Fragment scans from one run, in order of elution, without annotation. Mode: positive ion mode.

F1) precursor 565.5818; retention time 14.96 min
281.2968	162
282.2296	52
282.2810	999
283.2856	166
284.2973	23
299.3036	136
300.3040	24
302.2970	23
309.3263	87
310.3110	733
311.3146	137
312.3197	29
327.3399	115

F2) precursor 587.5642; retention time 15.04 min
185.1202	88
218.2041	93
373.9569	87
393.9753	176
413.9806	151
455.9836	179
475.9935	129
558.0201	999
559.0022	127
559.0367	151
571.4627	81
586.0474	243

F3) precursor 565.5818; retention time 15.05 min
281.2946	149
282.2793	999
283.2830	174
299.3056	152
300.3065	29
309.3264	160
310.3113	895
311.3123	215
327.3379	163
328.3362	46

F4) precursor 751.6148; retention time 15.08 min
133.1020	55
149.1360	43
189.1662	66
203.1811	44
221.1534	57
247.1709	52
275.1984	54
321.2668	81
339.2675	252
357.2794	999
358.2834	273
359.2874	64
360.3023	55
683.5269	108
709.3802	996
710.3823	318
711.3834	545
712.3843	153

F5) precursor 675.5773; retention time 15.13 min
135.1180	54
149.1344	64
161.1334	52
163.1497	54
175.1495	60
195.1402	60
215.1802	82
247.1707	95
247.2444	59
261.1849	79
265.2534	88
275.2017	55
283.2648	63
311.2752	92
321.2619	65
339.2666	140
357.2792	999
358.2823	246

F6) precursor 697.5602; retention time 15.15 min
95.0875	198
113.0988	126
135.1146	138
137.1002	134
215.1387	137
215.1799	146
229.1640	125
237.2227	121
323.2539	999
324.2527	167
339.2693	283
357.2722	122
359.2910	120
397.2725	241
398.2695	124
414.2949	317
571.4807	483
695.5244	180

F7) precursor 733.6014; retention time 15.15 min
135.1189	69
149.1313	95
163.1471	83
167.1088	63
177.1618	74
184.0741	390
195.1390	136
221.1523	178
243.2107	63
247.1720	73
249.1856	70
261.1882	71
323.2758	97
339.2645	159
357.2789	999
358.2792	215
359.2922	480
360.2988	108

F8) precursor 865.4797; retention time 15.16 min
148.9978	31
175.1343	37
323.2724	42
526.3079	28
623.4837	33
625.5343	29
697.5387	999
698.4649	28
698.5450	404
699.5470	128

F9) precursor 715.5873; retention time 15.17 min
135.1176	172
149.1349	210
161.1338	75
163.1488	165
181.1239	89
189.1647	76
195.1378	219
203.1812	73
209.1542	103
221.1562	143
235.1694	114
249.1855	169
263.2030	115
275.1995	96
357.2778	999
358.2809	209
359.2934	795
360.2946	153

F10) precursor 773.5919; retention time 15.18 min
181.1187	136
184.0746	596
193.0863	145
357.2827	270
358.2785	335
359.2845	277
360.3049	157
365.1871	155
415.2829	999
416.2790	190
433.2926	188
493.0139	173
493.2708	140
606.4022	166
657.4382	140
717.5743	145
771.5337	211
771.5790	140

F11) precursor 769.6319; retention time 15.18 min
149.1371	63
163.1484	57
177.1653	46
184.0769	234
195.0038	60
195.1402	79
207.1402	51
209.0783	52
215.1798	48
245.2199	63
357.2382	114
357.2777	999
358.2833	239
359.2933	385
360.2911	76
375.2949	71
415.2794	85
715.5608	175

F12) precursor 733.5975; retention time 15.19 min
121.1023	59
135.1166	92
149.1318	142
163.1479	77
175.1504	99
177.1673	71
184.0760	137
195.1379	124
221.1546	88
243.2125	61
249.1866	99
261.1867	72
263.2010	63
339.2728	67
357.2788	999
358.2844	241
359.2936	365
360.2958	91

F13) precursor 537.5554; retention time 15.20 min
250.2530	26
256.2662	20
281.2978	151
282.2803	999
283.2821	189
284.2916	20
299.3080	129
300.3074	25

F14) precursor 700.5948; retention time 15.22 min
109.1020	31
184.0742	133
243.2099	24
252.2693	103
256.2625	31
264.2685	999
265.2400	27
265.2723	108
266.2811	27
282.2813	100
283.2878	31
502.4933	25
504.5146	21
520.5076	60
521.5192	43
571.4752	37
575.5082	24
682.5571	68

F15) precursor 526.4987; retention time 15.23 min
111.0821	23
224.2388	322
225.2430	32
236.2386	999
237.2388	181
254.2483	128
478.4647	21
490.4583	23

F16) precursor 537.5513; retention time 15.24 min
281.2941	120
282.2794	999
283.2825	190
284.2848	23
299.3062	132
300.3070	30

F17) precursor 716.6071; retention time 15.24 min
121.1029	65
135.1174	99
149.1341	63
158.0853	56
163.1494	74
173.1344	82
187.1501	62
189.1640	67
191.1443	73
203.1766	60
226.1509	75
294.2078	64
323.2749	280
324.2770	114
341.2864	401
342.2909	117
416.3164	999
417.3199	317

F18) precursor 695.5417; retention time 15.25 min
121.1017	53
147.1188	46
229.1934	44
321.2420	999
322.2433	108
414.2984	55
571.4668	105
693.5457	44
693.5946	47

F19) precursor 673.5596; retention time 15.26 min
135.1181	98
141.1280	258
161.1319	129
229.1635	117
245.2256	125
247.1715	211
253.2514	215
263.2369	111
275.1966	125
281.2463	226
299.2595	756
300.2646	205
311.2724	106
321.2570	111
339.2683	259
340.2776	98
357.2801	999
358.2841	306

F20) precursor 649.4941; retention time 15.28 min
89.0595	142
119.0876	160
147.1196	175
221.0818	144
334.2371	160
346.2444	149
347.1762	258
366.2542	164
403.2521	233
421.2682	999
562.4478	471
563.4346	193
564.4527	187
631.4671	189
632.4749	158
647.4520	588

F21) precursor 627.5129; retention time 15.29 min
106.0477	65
137.1342	113
145.0619	292
163.0721	132
237.2236	698
238.2194	83
266.2502	295
267.2531	74
280.2170	72
294.2414	298
312.2506	139
381.2747	77
478.0207	100
542.0029	146
609.4542	67
623.8167	69
624.0327	999
625.0375	270

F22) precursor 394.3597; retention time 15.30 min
134.0962	999
137.1001	180
223.0956	215
251.1709	344
322.2548	517
323.2551	595

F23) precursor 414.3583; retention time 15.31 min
95.0872	95
122.0761	64
135.0872	54
150.0708	224
151.0766	999
152.0816	169
177.1350	52
191.1077	354
205.1278	81

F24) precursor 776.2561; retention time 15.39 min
167.0563	107
184.0718	107
223.0640	388
225.0424	220
285.0091	272
299.0625	645
300.0682	160
342.2766	124
355.0728	999
356.0710	352
357.0665	189
359.0291	508
360.0235	190
361.0320	94
371.1008	208
372.0996	104
373.0899	169
429.0902	144

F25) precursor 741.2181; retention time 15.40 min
149.0467	116
167.0581	470
221.0910	105
225.0460	147
239.0978	251
240.0930	125
281.0476	107
285.0130	84
299.0632	999
300.0675	281
301.0607	94
344.9771	196
345.9789	95
355.0736	109
359.0278	414
360.0319	213
415.0334	159
571.4695	86

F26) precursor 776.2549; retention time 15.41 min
167.0574	165
223.0655	394
224.0642	84
225.0433	146
285.0100	285
299.0615	575
300.0606	107
301.0579	88
355.0704	999
356.0711	351
357.0684	256
359.0288	447
360.0298	132
371.1021	231
372.0977	112
373.0896	83
429.0897	198
430.0905	78

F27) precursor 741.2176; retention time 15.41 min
149.0461	137
167.0565	405
225.0447	238
239.0964	283
240.0956	63
281.0511	127
285.0092	101
299.0623	999
300.0635	250
301.0591	143
341.0187	86
344.9767	150
355.0749	154
359.0290	441
360.0254	124
415.0372	182
416.0377	86
429.0863	64

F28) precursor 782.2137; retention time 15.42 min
184.0744	999
185.0797	39
223.0655	23
225.0626	22
299.0642	38
301.0611	27
355.0736	32
356.0712	23
357.0690	54
358.0657	20
360.0254	28
361.0292	23

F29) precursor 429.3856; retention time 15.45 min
107.0872	51
109.1055	68
135.0820	72
137.0954	101
149.0964	136
151.0793	63
159.1209	104
163.1145	184
165.0929	999
166.0908	141
173.1299	83
177.0906	204
187.1148	83
191.1090	126
201.1257	88
205.1216	195
206.1262	77
219.1424	111

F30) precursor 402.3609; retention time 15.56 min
108.0611	33
109.0657	75
110.0741	47
122.0710	32
123.0491	37
135.0816	36
136.0274	36
136.0532	499
137.0598	999
138.0672	424
149.0945	42
150.0670	88
163.0770	149
164.0870	54
177.0919	781
178.0979	69
191.1060	88
192.1160	37

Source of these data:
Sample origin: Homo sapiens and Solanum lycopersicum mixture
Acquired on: maXis
Serum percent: 50
Material: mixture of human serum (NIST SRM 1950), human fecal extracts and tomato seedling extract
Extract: 70/30 methanol/water, SPE Oasis HLB
Title: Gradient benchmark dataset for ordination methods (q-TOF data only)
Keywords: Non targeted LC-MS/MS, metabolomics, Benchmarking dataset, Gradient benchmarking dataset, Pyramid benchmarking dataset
